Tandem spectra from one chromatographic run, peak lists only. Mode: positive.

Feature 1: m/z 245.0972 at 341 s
Ion m/z:
203.060 205.955 221.151 223.936 228.170 243.119 245.098
int:
10 5 22 11 10 10 100

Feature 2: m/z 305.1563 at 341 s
Ion m/z:
241.827 251.032 251.140 263.101 282.890 288.203 303.180 305.155
int:
5 10 2 6 7 8 8 100

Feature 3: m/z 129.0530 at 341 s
Ion m/z:
110.951 118.027 129.056
int:
16 28 100

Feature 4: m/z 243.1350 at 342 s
Ion m/z:
95.015 233.169 243.134
int:
11 20 100

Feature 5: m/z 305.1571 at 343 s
Ion m/z:
89.107 97.066 107.071 113.957 200.930 237.108 285.270 303.146 305.155
int:
5 8 11 4 8 10 7 8 100

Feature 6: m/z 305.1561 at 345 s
Ion m/z:
109.078 139.001 194.903 211.060 211.097 219.206 247.165 265.129 277.181 299.827 303.129 303.208 305.155
int:
17 13 9 14 5 11 7 19 8 12 27 16 100

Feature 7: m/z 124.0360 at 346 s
Ion m/z:
105.127 109.086 124.033
int:
20 100 78

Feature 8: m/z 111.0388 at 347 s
Ion m/z:
79.018 87.003 88.022 96.009 99.011 100.032
int:
65 55 61 10 100 54

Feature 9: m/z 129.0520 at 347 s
Ion m/z:
89.069 92.941 106.037 120.009 126.055 127.008 129.056
int:
13 24 15 13 17 2 100

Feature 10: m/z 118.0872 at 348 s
Ion m/z:
118.087 118.495
int:
100 3

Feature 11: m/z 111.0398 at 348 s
Ion m/z:
87.004 88.024 91.027 93.017 96.007 97.030 99.044 108.993
int:
30 100 24 40 33 36 6 10

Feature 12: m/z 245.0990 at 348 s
Ion m/z:
124.122 168.978 212.145 226.179 229.174 245.098
int:
9 10 12 4 10 100

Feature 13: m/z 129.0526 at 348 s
Ion m/z:
115.508 129.055
int:
18 100

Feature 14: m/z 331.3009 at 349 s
Ion m/z:
97.045 171.040 173.133 179.069 207.057 224.893 243.053 250.937 253.287 277.885 290.936 312.324 329.394 331.300
int:
20 28 31 17 23 17 31 21 31 29 33 23 25 100

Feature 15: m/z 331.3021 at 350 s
Ion m/z:
131.086 145.112 146.109 237.037 259.916 260.909 263.875 295.187 308.908 312.279 312.922 323.386 329.255 331.303
int:
17 13 14 16 13 23 16 14 13 13 19 17 15 100

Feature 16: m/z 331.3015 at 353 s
Ion m/z:
87.023 90.975 97.044 114.097 149.064 197.151 229.087 263.121 287.235 300.899 313.235 326.915 329.189 331.304
int:
30 25 15 24 32 18 19 29 17 19 27 21 32 100

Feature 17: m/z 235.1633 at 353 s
Ion m/z:
135.053 177.036 179.108 185.134 195.928 199.059 207.056 218.154 221.149
int:
46 33 100 46 21 31 33 49 15

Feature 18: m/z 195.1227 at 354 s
Ion m/z:
107.072 119.003 167.973 169.166 172.966 173.140 175.969 176.981 177.012 179.094 182.085
int:
45 48 32 16 66 87 60 100 69 43 46

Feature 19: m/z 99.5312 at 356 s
Ion m/z:
79.031 87.094 88.022 97.029
int:
6 15 63 100

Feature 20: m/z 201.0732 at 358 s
Ion m/z:
172.100 178.984 201.072
int:
10 11 100

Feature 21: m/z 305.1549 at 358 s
Ion m/z:
209.015 221.107 239.115 258.147 261.161 265.935 288.263 303.151 305.159
int:
13 8 9 11 8 11 2 6 100

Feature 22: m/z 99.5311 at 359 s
Ion m/z:
82.019 88.023 92.115
int:
100 76 39

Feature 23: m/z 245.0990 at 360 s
Ion m/z:
124.088 148.099 194.132 196.057 203.143 223.921 243.089 245.101
int:
8 8 4 14 7 2 5 100

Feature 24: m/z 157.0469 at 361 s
Ion m/z:
112.073 139.040 157.046
int:
12 10 100

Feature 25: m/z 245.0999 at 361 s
Ion m/z:
116.983 181.997 193.949 204.011 212.133 221.148 223.164 224.015 243.178 245.097
int:
15 10 14 7 15 14 13 5 6 100

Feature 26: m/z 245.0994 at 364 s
Ion m/z:
148.089 186.006 186.906 202.988 212.144 221.153 229.182 245.101
int:
14 7 13 12 13 26 7 100

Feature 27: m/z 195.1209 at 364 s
Ion m/z:
132.993 137.094 179.083
int:
100 90 87

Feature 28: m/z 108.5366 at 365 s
Ion m/z:
86.006 96.010
int:
82 100

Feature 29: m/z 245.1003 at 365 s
Ion m/z:
173.933 174.982 185.110 203.146 223.004 227.015 241.114 245.100
int:
18 12 18 20 12 12 11 100

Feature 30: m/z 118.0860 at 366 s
Ion m/z:
117.020 117.938 118.039 118.085 118.113
int:
16 12 41 100 18

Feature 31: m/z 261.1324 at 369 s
Ion m/z:
121.077 156.082 189.157 204.109 243.947 259.188 261.132
int:
4 3 5 4 2 6 100

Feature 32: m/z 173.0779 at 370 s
Ion m/z:
118.047 142.984 149.941 173.079
int:
10 10 8 100

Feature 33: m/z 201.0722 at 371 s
Ion m/z:
116.004 140.032 180.016 185.051 201.073
int:
9 5 6 4 100

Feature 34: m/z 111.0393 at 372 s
Ion m/z:
88.022 90.528 97.028 97.529 98.513 99.529 108.536
int:
18 77 10 20 77 100 49

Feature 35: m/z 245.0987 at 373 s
Ion m/z:
140.065 176.122 180.117 194.132 199.063 243.290 245.101
int:
23 28 31 20 16 9 100

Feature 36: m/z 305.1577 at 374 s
Ion m/z:
145.100 203.094 205.159 225.153 239.959 263.864 263.948 265.191 272.197 287.030 289.265 305.156
int:
11 10 10 9 13 7 12 11 13 9 9 100

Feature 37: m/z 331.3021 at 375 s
Ion m/z:
77.004 95.019 111.118 113.076 131.114 147.088 149.099 268.048 303.275 313.162 313.295 329.107 329.187 331.302
int:
14 13 12 13 15 18 10 12 12 12 27 10 11 100

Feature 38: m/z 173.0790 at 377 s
Ion m/z:
148.063 154.983 163.962 167.951 173.077
int:
4 11 11 14 100

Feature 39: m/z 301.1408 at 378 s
Ion m/z:
141.128 194.907 203.107 230.924 264.075 265.124 275.152 284.180 299.155 301.142
int:
8 3 6 11 7 7 8 6 6 100

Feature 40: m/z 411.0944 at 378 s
Ion m/z:
157.000 168.051 199.093 263.885 268.930 281.932 302.147 318.979 355.078 373.880 389.060 389.129 389.853 411.094
int:
6 5 5 9 7 5 6 5 5 6 6 7 5 100

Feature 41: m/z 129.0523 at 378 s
Ion m/z:
110.951 129.052
int:
13 100

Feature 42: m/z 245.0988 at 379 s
Ion m/z:
124.096 185.132 189.085 203.035 211.130 221.027 221.145 226.989 245.102
int:
27 25 22 16 20 14 15 10 100

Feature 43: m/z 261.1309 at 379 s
Ion m/z:
79.000 169.098 196.917 202.098 203.043 242.165 261.130
int:
4 3 5 5 5 6 100

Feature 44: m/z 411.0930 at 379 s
Ion m/z:
127.073 156.998 158.000 173.994 207.914 227.037 264.898 311.182 335.321 351.210 365.868 386.884 409.292 411.091
int:
8 7 9 9 9 9 6 8 7 8 8 6 7 100

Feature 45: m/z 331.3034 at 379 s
Ion m/z:
100.059 117.078 131.093 253.299 269.916 271.030 274.883 279.128 290.903 297.078 313.284 313.978 314.297 331.305
int:
19 23 32 22 23 20 19 32 40 23 38 20 18 100

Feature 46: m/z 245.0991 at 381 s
Ion m/z:
124.065 158.043 185.142 198.089 198.931 212.139 221.148 245.099
int:
10 15 12 11 2 12 11 100

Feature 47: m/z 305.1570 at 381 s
Ion m/z:
122.991 171.015 193.080 200.888 213.955 223.145 239.934 278.888 305.154
int:
14 23 10 14 6 14 11 13 100

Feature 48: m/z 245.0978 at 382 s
Ion m/z:
145.082 183.050 192.953 212.143 215.206 221.153 225.095 227.946 230.934 245.100
int:
30 10 30 21 5 66 20 7 17 100

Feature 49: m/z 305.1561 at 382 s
Ion m/z:
171.014 285.280 305.158
int:
15 7 100

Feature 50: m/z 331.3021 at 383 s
Ion m/z:
97.099 117.072 131.090 147.089 150.099 196.913 240.269 279.053 281.930 313.894 314.291 319.907 329.228 331.304
int:
14 13 13 13 12 17 16 12 15 17 14 15 13 100

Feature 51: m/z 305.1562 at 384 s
Ion m/z:
155.021 171.013 195.054 231.087 239.108 265.218 278.928 289.270 303.205 303.287 305.155
int:
9 10 11 11 13 11 12 13 18 9 100

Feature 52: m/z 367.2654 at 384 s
Ion m/z:
101.070 227.861 227.942 233.070 254.081 297.334 306.979 321.116 324.163 329.079 343.183 349.304 365.287 367.264
int:
13 35 3 18 11 21 35 37 17 21 13 9 20 100

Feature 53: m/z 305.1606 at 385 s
Ion m/z:
113.061 204.089 229.944 234.979 271.964 277.063 286.903 305.158
int:
16 11 18 8 6 12 6 100

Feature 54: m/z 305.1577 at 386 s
Ion m/z:
171.020 223.122 232.942 233.054 234.895 236.741 236.875 241.891 245.139 268.920 303.226 305.158
int:
19 12 2 9 9 4 8 14 6 6 11 100

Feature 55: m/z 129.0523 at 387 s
Ion m/z:
92.944 97.991 129.052
int:
35 33 100

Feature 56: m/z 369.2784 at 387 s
Ion m/z:
178.046 295.353 302.744 324.872 334.894 350.771 357.238 359.302 367.265
int:
19 8 3 20 27 12 15 23 100

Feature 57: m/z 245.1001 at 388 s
Ion m/z:
115.963 156.144 203.036 212.144 218.018 221.151 245.096
int:
18 21 16 52 13 21 100

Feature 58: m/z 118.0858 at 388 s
Ion m/z:
102.032 118.085
int:
3 100

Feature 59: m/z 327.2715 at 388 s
Ion m/z:
115.115 153.126 191.096 195.066 253.283 253.859 254.871 273.096 299.906 309.097 317.254 318.041 325.269 327.270
int:
16 22 29 20 21 21 33 21 19 14 15 19 35 100

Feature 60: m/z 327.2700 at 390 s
Ion m/z:
133.086 185.906 285.156 298.102 298.910 303.309 305.989 308.906 316.899 318.655 325.280 327.269
int:
36 23 30 19 26 22 31 35 34 41 14 100

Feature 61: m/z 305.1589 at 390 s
Ion m/z:
133.096 153.004 223.119 230.928 242.104 264.152 265.209 285.686 303.175 305.155
int:
7 13 9 11 5 21 9 13 9 100

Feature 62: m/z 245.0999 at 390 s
Ion m/z:
108.042 109.066 124.094 194.130 195.060 203.133 205.947 225.100 245.099
int:
21 19 20 38 17 19 14 16 100

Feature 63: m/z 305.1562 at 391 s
Ion m/z:
171.014 187.098 223.124 244.057 264.950 285.239 303.230 305.158
int:
6 8 6 13 8 9 14 100

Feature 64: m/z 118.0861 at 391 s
Ion m/z:
100.508 118.086
int:
12 100

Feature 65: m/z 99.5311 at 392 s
Ion m/z:
79.018 91.185 98.005 99.531
int:
99 8 29 100

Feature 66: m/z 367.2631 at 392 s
Ion m/z:
196.910 271.922 289.970 302.161 302.862 308.896 313.195 321.116 330.293 341.163 344.864 349.928 357.922 367.265
int:
13 4 8 16 21 19 15 24 12 15 21 17 17 100

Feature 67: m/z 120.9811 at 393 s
Ion m/z:
84.964 90.524 102.971
int:
73 41 100

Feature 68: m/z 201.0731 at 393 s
Ion m/z:
95.088 141.956 154.118 176.981 201.073
int:
6 7 13 7 100

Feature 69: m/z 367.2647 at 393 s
Ion m/z:
125.086 129.062 228.994 232.144 296.263 300.872 305.135 321.124 329.880 330.300 332.859 338.881 351.224 367.265
int:
9 15 6 13 9 12 9 19 9 9 7 9 8 100

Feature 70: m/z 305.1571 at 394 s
Ion m/z:
171.025 173.116 223.113 227.924 243.124 285.179 285.851 298.053 302.006 303.138 305.158
int:
7 8 7 11 8 8 5 11 5 9 100

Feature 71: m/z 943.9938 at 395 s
Ion m/z:
155.013 235.091 359.238 494.008 580.406 602.960 622.156 679.355 695.234 754.960 788.916 844.088 880.971 943.991
int:
6 10 7 7 6 5 4 7 6 4 4 5 5 100

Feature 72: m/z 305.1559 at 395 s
Ion m/z:
107.088 219.063 223.125 263.184 267.888 289.282 303.229 305.154
int:
6 3 5 5 7 5 5 100

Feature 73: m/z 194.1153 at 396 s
Ion m/z:
89.059 116.968 117.110 133.087 138.136 174.967 174.992 188.959 194.118
int:
42 36 56 39 10 42 26 9 100

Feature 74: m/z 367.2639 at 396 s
Ion m/z:
107.065 189.037 230.929 235.165 254.883 270.973 283.191 288.197 321.125 347.212 365.299 367.261
int:
2 5 4 5 10 5 6 4 6 3 5 100

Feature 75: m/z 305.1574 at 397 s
Ion m/z:
85.067 233.106 239.116 286.285 289.268 298.035 303.032 303.151 305.157
int:
14 10 22 12 12 3 9 17 100

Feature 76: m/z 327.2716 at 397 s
Ion m/z:
149.133 157.046 176.103 213.122 233.060 300.092 306.887 309.224 309.291 310.259 310.315 317.899 325.266 327.274
int:
16 15 15 16 15 15 19 23 16 16 17 14 23 100

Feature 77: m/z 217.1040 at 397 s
Ion m/z:
178.128 186.993 197.017 203.059 217.107
int:
4 8 10 9 100

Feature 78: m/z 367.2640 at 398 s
Ion m/z:
117.092 129.050 131.105 218.870 227.104 233.071 233.183 252.909 255.108 307.232 308.915 365.169
int:
64 39 33 55 100 25 48 54 56 33 38 43

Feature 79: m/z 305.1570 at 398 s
Ion m/z:
133.105 175.032 193.055 209.071 223.057 241.947 272.887 282.221 286.079 289.278 289.950 303.201 303.313 305.159
int:
16 11 11 9 10 16 10 8 8 8 13 11 7 100

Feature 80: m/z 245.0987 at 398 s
Ion m/z:
124.089 148.990 170.995 212.148 245.102
int:
23 5 18 39 100

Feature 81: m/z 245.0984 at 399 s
Ion m/z:
111.118 185.127 194.131 199.148 203.031 203.143 212.143 221.152 223.784 224.156 245.100
int:
6 12 19 12 16 14 29 19 14 10 100

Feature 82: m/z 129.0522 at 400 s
Ion m/z:
92.944 98.513 129.052
int:
13 15 100

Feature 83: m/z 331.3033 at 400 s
Ion m/z:
89.043 95.016 111.119 131.088 140.069 189.167 303.199 312.160 313.911 315.882 329.193 329.232 329.252 331.304
int:
6 7 6 8 8 6 7 7 8 10 10 10 13 100

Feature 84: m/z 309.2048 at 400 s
Ion m/z:
117.086 171.007 216.890 223.118 239.114 240.118 241.092 257.118 267.209 283.105 293.241 307.213 307.251 309.205
int:
6 8 5 7 7 8 5 5 6 7 9 14 5 100

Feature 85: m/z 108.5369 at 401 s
Ion m/z:
79.016 87.006 88.022 96.008 97.029 98.128 100.022
int:
70 100 90 62 73 30 82

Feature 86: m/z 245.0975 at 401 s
Ion m/z:
95.047 174.104 185.125 191.181 199.053 203.102 203.139 203.840 206.998 211.043 221.151 223.147 229.071 245.098
int:
13 23 26 13 14 13 20 5 11 13 45 9 2 100

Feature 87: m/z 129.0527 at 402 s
Ion m/z:
85.039 129.051
int:
10 100

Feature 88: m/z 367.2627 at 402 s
Ion m/z:
263.168 299.039 307.263 321.135 337.848 339.870 347.185 350.885 356.381 360.368 365.151 365.298 367.264
int:
19 22 9 12 6 7 13 8 16 25 27 23 100

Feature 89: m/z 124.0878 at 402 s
Ion m/z:
104.034 124.086
int:
11 100

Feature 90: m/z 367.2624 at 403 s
Ion m/z:
194.917 248.971 267.272 277.086 300.909 304.064 306.243 309.197 312.101 332.221 340.336 340.707 365.251 367.266
int:
37 19 24 26 28 36 36 22 4 14 8 9 11 100

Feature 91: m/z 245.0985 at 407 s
Ion m/z:
131.969 194.129 198.963 203.034 203.146 204.993 209.067 212.149 221.148 230.211 236.879 245.099
int:
26 24 17 11 36 16 13 32 7 5 18 100

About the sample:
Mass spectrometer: maXis
Study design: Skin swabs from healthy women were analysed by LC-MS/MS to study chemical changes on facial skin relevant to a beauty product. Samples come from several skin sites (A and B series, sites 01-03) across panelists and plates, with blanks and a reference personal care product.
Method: C18 reverse phase, ESI positive, maXis
Run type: blank
Study: Shiseido skin samples
